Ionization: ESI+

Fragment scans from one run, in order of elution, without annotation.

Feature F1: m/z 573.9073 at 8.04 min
> 30 %: 232.128,439.252,565.391,565.900,571.420,573.904. 5–30 %: 89.058,133.085,144.078,177.114,188.101,210.116,298.165,337.311,358.283,439.744,566.394,572.031.

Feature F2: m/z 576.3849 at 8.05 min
> 30 %: 576.384. 5–30 %: 573.906,574.407. ≤ 5 %: 85.099,89.058,133.085,144.079,177.116,210.117,239.156,298.169,336.767,337.309,439.751,440.271,565.393,573.349,573.419.

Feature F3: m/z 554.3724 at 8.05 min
> 30 %: 554.372. ≤ 5 %: 89.060,117.090,133.085,144.076,188.103,210.116,221.140,232.130,254.141,276.150,417.240,543.385,543.876,551.397,551.894,552.393,552.852.

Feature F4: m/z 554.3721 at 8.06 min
> 30 %: 554.371. ≤ 5 %: 89.061,133.089,144.076,177.110,188.104,210.119,221.140,254.144,276.158,336.759,417.241,543.381,543.881,544.383,551.397,551.906,552.397.

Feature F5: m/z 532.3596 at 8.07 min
> 30 %: 532.358. ≤ 5 %: 89.059,97.103,124.080,133.084,144.073,155.100,177.110,210.116,222.145,341.301,395.229,395.727,521.370,529.404,529.880,530.363,530.387.

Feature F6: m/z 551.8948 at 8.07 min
> 30 %: 89.057,133.086,166.088,177.112,188.105,221.139,232.130,239.248,254.144,377.215,381.293,417.235,543.380,543.886,549.360,549.854,550.383. 5–30 %: 333.190.

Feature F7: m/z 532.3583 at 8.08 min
> 30 %: 532.359. ≤ 5 %: 89.058,117.088,133.085,166.091,177.110,188.105,221.136,254.147,336.259,395.225,395.730,471.334,511.404,521.366,521.864,530.357,530.841.

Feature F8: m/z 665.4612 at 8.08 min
> 30 %: 665.460. 5–30 %: 409.219,505.350,663.444,663.482. ≤ 5 %: 183.095,184.073,211.094,227.133,311.294,410.223,455.381,477.356,506.356,662.406,662.928,663.413,663.945.

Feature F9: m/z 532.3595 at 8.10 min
> 30 %: 532.360. 5–30 %: 395.238,521.367. ≤ 5 %: 89.060,144.076,145.098,188.102,210.122,254.145,343.362,347.298,393.207,427.300,521.858,529.361,529.841,529.897,530.344.

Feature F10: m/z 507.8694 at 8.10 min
> 30 %: 89.058,133.084,144.075,166.091,177.115,188.102,373.217,467.346,499.352,507.871. 5–30 %: 97.104,210.121,254.143,255.146,256.238,311.298,314.254,506.366.

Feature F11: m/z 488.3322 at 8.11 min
> 30 %: 488.332. 5–30 %: 89.059. ≤ 5 %: 131.069,133.088,141.161,142.168,144.073,153.091,166.089,177.115,243.149,336.757,337.327,351.198,358.277,477.850,485.850,486.373.

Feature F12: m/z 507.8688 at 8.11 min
> 30 %: 89.056,133.065,133.087,179.120,210.119,232.130,245.136,311.288,331.296,373.216,467.349,505.325,505.826. 5–30 %: 135.073,221.170,340.347,381.354,481.277.

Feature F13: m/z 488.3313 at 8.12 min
> 30 %: 488.332. ≤ 5 %: 89.059,133.088,144.082,155.099,166.091,177.111,188.100,235.122,254.138,276.159,298.164,351.196,352.691,443.814,478.346,485.368,486.355.

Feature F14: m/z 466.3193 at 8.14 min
> 30 %: 466.320. 5–30 %: 131.089,210.118,329.694. ≤ 5 %: 89.060,121.102,157.102,194.124,196.959,213.166,259.196,267.268,316.200,339.301,429.310,439.531,463.351,464.378.

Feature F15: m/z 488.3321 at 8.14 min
> 30 %: 488.329. 5–30 %: 133.082,233.116,285.163,351.710,366.181. ≤ 5 %: 97.063,137.106,147.074,163.141,177.107,206.016,212.133,239.149,249.046,266.257,328.099,469.351.

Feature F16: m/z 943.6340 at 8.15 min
> 30 %: 943.634. 5–30 %: 939.670,940.679. ≤ 5 %: 133.085,187.137,199.137,247.155,303.144,309.175,309.274,311.288,477.373,650.944,939.715,940.579,941.102,941.615,941.671.

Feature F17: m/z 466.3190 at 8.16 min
> 30 %: 466.319. 5–30 %: 122.102,134.095,135.115,153.086,181.118,182.062,193.124,211.099,233.119,264.174,293.074,396.844,423.356,428.376,429.332,463.312,463.367.

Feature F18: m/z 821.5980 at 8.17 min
> 30 %: 821.596. ≤ 5 %: 89.057,133.083,169.121,184.076,307.261,309.279,311.295,349.178,595.381,817.537,817.583,817.640,818.017,818.522,818.652,819.548,820.038.

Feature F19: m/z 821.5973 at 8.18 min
> 30 %: 821.597. ≤ 5 %: 89.059,184.076,199.135,215.130,309.279,310.278,311.294,319.235,817.537,817.672,818.005,818.518,818.578,819.515,819.561,819.702,820.043.

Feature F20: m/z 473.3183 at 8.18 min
> 30 %: 249.068,305.129,361.193,417.255,473.322. 5–30 %: 173.035,250.067,306.138,362.198,417.293,418.265. ≤ 5 %: 147.117,363.208,471.367.

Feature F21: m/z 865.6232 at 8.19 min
> 30 %: 865.628. 5–30 %: 309.279,311.298,495.296,861.546,862.060,862.555,863.236,863.555,863.593. ≤ 5 %: 133.079,184.070,271.170,421.336,435.394,836.998,861.654,863.045.

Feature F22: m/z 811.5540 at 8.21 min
> 30 %: 184.074,811.557. 5–30 %: 807.539,808.512,809.521. ≤ 5 %: 81.030,89.058,97.101,185.075,215.089,310.283,348.295,375.198,680.238,793.436,808.023,809.016,809.989.

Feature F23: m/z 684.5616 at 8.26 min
> 30 %: 682.439,682.936,684.557. 5–30 %: 89.055,131.081,133.085,177.116,227.217,239.256,309.274,311.292,567.398,667.552,668.535,680.957,681.499,682.582,682.713.

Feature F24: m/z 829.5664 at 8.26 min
> 30 %: 184.074,829.570. 5–30 %: 97.098,309.276,329.190,391.245,813.551,818.580,825.528,825.580,826.516,826.653,827.007,827.062,827.517,827.577,827.687,828.025.

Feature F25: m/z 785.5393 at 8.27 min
> 30 %: 785.538. 5–30 %: 184.075,782.492,784.003. ≤ 5 %: 233.175,309.278,311.294,397.225,458.340,501.272,541.419,781.487,781.542,782.005,782.567,783.485,783.508,783.566.

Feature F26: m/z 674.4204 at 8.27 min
> 30 %: 674.424. 5–30 %: 133.086,227.124,227.200,228.201,309.280,657.487,671.475,671.939,672.465. ≤ 5 %: 249.050,311.299,339.320,377.233,394.345,655.470,659.449,671.732.

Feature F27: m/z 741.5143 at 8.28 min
> 30 %: 741.514. 5–30 %: 737.963,738.482,739.480,739.961. ≤ 5 %: 178.087,199.130,239.169,309.285,312.293,365.018,371.261,379.219,457.233,513.359,698.774,738.979,739.583.

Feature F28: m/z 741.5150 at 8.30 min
> 30 %: 741.511. 5–30 %: 117.093,738.485,738.974,739.453,739.492,739.975. ≤ 5 %: 81.071,145.088,199.135,261.719,307.264,309.277,335.295,339.331,405.197,615.380,737.727.

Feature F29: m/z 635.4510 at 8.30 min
> 30 %: 635.448. 5–30 %: 632.416,633.416,633.449. ≤ 5 %: 101.066,121.103,133.088,171.079,171.811,195.126,309.283,334.202,359.230,428.360,477.366,523.352,631.881,633.887.

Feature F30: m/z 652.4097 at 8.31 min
> 30 %: 652.408. 5–30 %: 109.102,121.102,177.113,227.203,309.285,649.471,649.534,650.434. ≤ 5 %: 228.208,239.246,261.132,272.161,283.261,311.195,523.358,608.465,649.933.

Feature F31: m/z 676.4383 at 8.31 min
> 30 %: 676.439. 5–30 %: 111.118,113.132,171.139,197.042,227.201,255.996,309.274,311.292,391.246,538.494,672.924,673.365,673.457,673.960,674.456,674.522,674.933.

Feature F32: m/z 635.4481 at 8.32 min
> 30 %: 631.904,633.431,635.448. 5–30 %: 121.105,167.178,169.201,215.127,227.214,265.183,311.283,324.039,377.193,379.210,564.080,578.381,631.396,632.392,632.900.

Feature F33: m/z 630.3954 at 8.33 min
> 30 %: 630.395. 5–30 %: 227.201,627.471,628.415. ≤ 5 %: 95.047,135.120,151.109,228.128,239.238,271.264,339.323,355.187,356.253,611.486,615.423,627.420,627.917,628.809.

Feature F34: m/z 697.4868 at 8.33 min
> 30 %: 697.487. 5–30 %: 309.276,694.441,694.956,695.452,695.937. ≤ 5 %: 227.199,244.143,254.277,262.818,329.189,339.261,437.341,616.892,631.428,680.789,693.649,693.925.

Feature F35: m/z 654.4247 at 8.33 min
> 30 %: 654.424. 5–30 %: 227.200,311.284,651.425,651.481,651.946,652.413,652.453,652.913. ≤ 5 %: 109.102,175.115,264.268,309.284,343.203,423.319,467.364,533.388,637.481.

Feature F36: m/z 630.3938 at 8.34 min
> 30 %: 227.199,630.398. 5–30 %: 87.043,133.084,215.127,228.204,309.277,311.293,312.296,313.275,332.227,345.187,377.203,426.239,504.323,627.486,627.903,628.190.

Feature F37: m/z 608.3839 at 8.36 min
> 30 %: 608.384. 5–30 %: 227.201,605.905. ≤ 5 %: 145.099,151.072,171.140,178.119,228.198,261.171,347.172,517.878,540.910,605.400,605.453,605.555,606.093,606.342,606.420.

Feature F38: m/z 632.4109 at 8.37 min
> 30 %: 632.411. 5–30 %: 227.201,629.940,630.385,630.433. ≤ 5 %: 154.063,155.105,163.116,311.289,339.331,401.268,560.386,628.892,629.401,629.906,630.307,630.493,630.900.

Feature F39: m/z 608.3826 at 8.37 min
> 30 %: 227.200,608.383. 5–30 %: 85.104,133.083,188.110,228.203,267.205,299.196,337.252,339.327,354.230,605.899,606.404,606.715. ≤ 5 %: 179.067,191.140,237.112,606.454.

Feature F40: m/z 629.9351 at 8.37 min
> 30 %: 227.201,629.937. 5–30 %: 228.204,245.136,261.145,309.282,345.224,361.110,441.145,473.789,501.268,551.430,588.846,626.416,627.427,627.460,627.925,628.354.

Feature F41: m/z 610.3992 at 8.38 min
> 30 %: 610.397. 5–30 %: 227.203,607.922,608.382,608.424,608.893. ≤ 5 %: 95.085,134.098,228.205,229.211,294.250,467.375,547.451,607.321,607.379,607.424,607.527,608.330.

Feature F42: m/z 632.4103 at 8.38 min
> 30 %: 632.411. 5–30 %: 79.061,123.136,227.201,235.130,277.118,285.152,463.242,619.883,629.427,629.473,629.872,629.929,630.406,630.452,630.546,630.879. ≤ 5 %: 197.167.

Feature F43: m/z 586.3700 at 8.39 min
> 30 %: 586.368. 5–30 %: 227.202,558.026,583.427. ≤ 5 %: 121.036,160.142,174.089,225.214,228.205,261.135,387.265,411.373,518.382,559.015,583.884,584.356,584.387,584.448.

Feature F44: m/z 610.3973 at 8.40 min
> 30 %: 610.399. 5–30 %: 227.201,607.921. ≤ 5 %: 125.084,194.124,275.195,287.135,311.347,323.715,359.280,441.225,463.254,599.910,607.407,607.444,608.387,608.421,608.868.

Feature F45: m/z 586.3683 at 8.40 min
> 30 %: 586.368. 5–30 %: 227.199,228.206,558.021. ≤ 5 %: 125.100,176.038,211.118,217.159,227.932,257.151,263.129,269.247,309.950,411.988,582.890,583.394,583.437,583.893.

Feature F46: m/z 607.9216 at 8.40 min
> 30 %: 227.200. 5–30 %: 135.117,195.075,222.170,228.204,249.155,253.186,297.219,309.284,345.223,396.735,510.305,604.245,604.390,604.899,605.408,606.411,607.927.

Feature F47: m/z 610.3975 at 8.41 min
> 30 %: 610.398. 5–30 %: 227.203,607.405,607.920,608.407. ≤ 5 %: 83.083,85.100,101.061,228.201,233.178,377.206,411.357,485.325,599.908,607.439,608.474,608.817,608.878.

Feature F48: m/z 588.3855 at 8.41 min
> 30 %: 588.387. 5–30 %: 227.202,558.016,586.052,586.373,586.873. ≤ 5 %: 101.060,128.076,209.089,228.202,234.122,257.165,319.226,475.996,585.347,585.398,585.455,586.447.

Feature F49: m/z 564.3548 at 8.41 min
> 30 %: 227.203,564.360. 5–30 %: 115.075,281.298,282.280,282.306,283.269,362.211,561.403,562.373,562.568. ≤ 5 %: 98.063,137.095,197.081,267.167,309.159,515.026,561.496.

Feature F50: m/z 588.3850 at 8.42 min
> 30 %: 588.385. 5–30 %: 227.203,586.373. ≤ 5 %: 95.082,175.135,228.201,232.207,279.186,283.264,301.195,427.352,558.016,567.129,585.391,585.466,585.904,586.049,586.861.

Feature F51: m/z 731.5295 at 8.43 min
> 30 %: 731.528. 5–30 %: 728.458,729.467,729.510. ≤ 5 %: 184.072,295.199,309.274,311.298,323.253,401.232,545.366,595.356,639.916,721.513,728.943,729.164,729.326,729.959.

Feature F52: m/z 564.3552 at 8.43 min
> 30 %: 227.198,281.299,564.354. 5–30 %: 85.098,89.058,95.049,261.198,264.087,267.159,282.280,295.230,407.328,443.249,553.921,561.415,562.250,562.382,562.574.

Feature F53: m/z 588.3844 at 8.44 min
> 30 %: 588.385. 5–30 %: 227.200,586.381. ≤ 5 %: 95.083,186.126,228.203,290.924,293.211,303.164,375.194,427.355,460.335,551.442,558.006,585.404,585.517,585.900,586.056.

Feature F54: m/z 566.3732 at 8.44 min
> 30 %: 566.370. 5–30 %: 89.059,227.203,564.352. ≤ 5 %: 83.086,88.046,147.119,228.207,243.135,303.173,368.149,516.148,530.477,531.348,563.382,563.569,563.626,564.852.

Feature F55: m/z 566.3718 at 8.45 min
> 30 %: 566.372. 5–30 %: 227.200. ≤ 5 %: 119.084,228.207,281.297,293.174,310.315,345.239,423.384,562.881,563.386,563.413,563.555,563.588,563.899,564.370,564.420,564.867.

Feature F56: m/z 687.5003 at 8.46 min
> 30 %: 687.500. 5–30 %: 684.959,685.491. ≤ 5 %: 107.028,137.062,192.146,215.129,282.290,283.270,309.280,403.254,583.306,683.793,684.407,684.471,684.510,685.778,685.937.

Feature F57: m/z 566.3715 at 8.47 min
> 30 %: 566.372. 5–30 %: 227.200. ≤ 5 %: 123.119,171.115,228.204,230.040,281.294,282.280,355.230,363.173,542.828,545.271,563.428,563.568,563.891,564.299,564.348,564.404.

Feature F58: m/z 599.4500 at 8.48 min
> 30 %: 599.450. ≤ 5 %: 109.103,157.080,166.126,173.164,175.149,220.864,261.121,309.286,345.217,359.202,431.356,518.694,561.506,595.915,596.513,597.379,597.421.

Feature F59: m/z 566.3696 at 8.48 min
> 30 %: 566.372. 5–30 %: 281.290,282.296,563.568,564.344. ≤ 5 %: 162.103,169.029,171.070,188.099,228.203,263.127,287.092,293.082,310.380,400.966,411.361,432.403,563.939.

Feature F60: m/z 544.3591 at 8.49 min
> 30 %: 544.358. 5–30 %: 227.202. ≤ 5 %: 108.083,117.088,139.073,174.058,191.188,213.057,215.144,247.834,289.191,342.720,399.387,407.267,494.815,541.886,542.370,542.851.

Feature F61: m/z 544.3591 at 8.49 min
> 30 %: 544.359. ≤ 5 %: 95.085,113.057,117.088,186.079,193.003,227.200,228.193,258.109,281.299,373.240,442.275,478.238,509.424,530.657,541.282,541.369,541.999.

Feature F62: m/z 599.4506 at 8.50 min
> 30 %: 599.450. 5–30 %: 597.444. ≤ 5 %: 97.101,101.059,157.010,193.124,201.123,207.132,219.163,244.037,248.915,276.083,313.172,398.360,411.369,477.199,596.422,597.379.

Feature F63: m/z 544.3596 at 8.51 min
> 30 %: 544.359. ≤ 5 %: 92.056,158.080,166.061,175.144,177.105,185.078,186.117,227.206,239.164,347.214,374.004,424.917,441.720,523.309,541.378,541.844,542.364.

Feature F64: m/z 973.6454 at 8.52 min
> 30 %: 973.645. 5–30 %: 227.203,971.673. ≤ 5 %: 159.114,283.261,309.279,335.181,398.229,747.506,774.465,823.802,873.378,891.077,893.071,969.581,970.675,971.256,971.913.

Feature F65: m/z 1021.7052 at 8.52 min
> 30 %: 1021.704. ≤ 5 %: 227.204,228.208,249.044,259.157,265.174,309.274,310.274,821.525,823.524,941.781,961.976,1017.677,1017.748,1018.696,1018.761,1019.170,1019.656.

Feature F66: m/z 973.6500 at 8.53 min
> 30 %: 973.648. 5–30 %: 227.198,971.693. ≤ 5 %: 109.092,245.035,319.226,325.276,503.265,879.057,887.097,915.377,967.082,969.585,969.641,969.697,969.916,970.687,971.643.

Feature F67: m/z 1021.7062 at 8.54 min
> 30 %: 1021.703. 5–30 %: 227.201. ≤ 5 %: 228.206,229.209,309.282,311.294,821.530,965.522,1006.182,1017.145,1017.655,1017.731,1018.153,1018.625,1018.691,1018.742,1019.669,1020.165.

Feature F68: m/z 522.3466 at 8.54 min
> 30 %: 522.349. 5–30 %: 155.109,162.068,204.177,209.140,222.968,279.134,281.168,323.202,356.210,365.135,383.212,387.147,468.368,501.440,503.497,518.168,519.364.

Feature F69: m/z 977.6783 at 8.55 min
> 30 %: 977.679. 5–30 %: 227.202,973.634. ≤ 5 %: 138.086,283.163,604.253,777.493,831.532,889.590,890.571,973.706,973.761,974.105,974.154,974.593,974.669,974.746,975.623.

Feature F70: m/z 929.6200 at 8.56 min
> 30 %: 929.619. 5–30 %: 309.283,765.537,847.065,925.649,926.598,926.657,927.595,927.665,928.056. ≤ 5 %: 151.038,159.137,167.153,187.166,316.225,734.932,847.552,925.587.

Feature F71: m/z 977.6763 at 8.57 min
> 30 %: 977.679. ≤ 5 %: 87.045,227.200,228.205,235.131,309.284,777.486,778.496,973.550,973.660,973.724,974.650,974.723,975.083,975.270,975.624,975.679,976.103.

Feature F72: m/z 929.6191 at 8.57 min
> 30 %: 929.618. 5–30 %: 163.076,227.204,309.283,629.418,725.391,841.053,844.582,846.035,868.993,925.132,925.585,925.656,926.142,926.608,927.086,927.592,927.663.

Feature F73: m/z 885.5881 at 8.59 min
> 30 %: 883.651,885.598. 5–30 %: 214.144,215.128,309.282,419.239,630.431,686.418,724.010,775.499,802.527,856.571,881.568,881.618,882.036,882.576,883.044,883.573.

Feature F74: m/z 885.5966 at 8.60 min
> 30 %: 883.660,885.593. 5–30 %: 115.073,117.090,169.124,227.199,251.256,283.265,309.280,404.039,701.395,803.030,860.587,881.629,882.065,882.570,882.632,883.569.
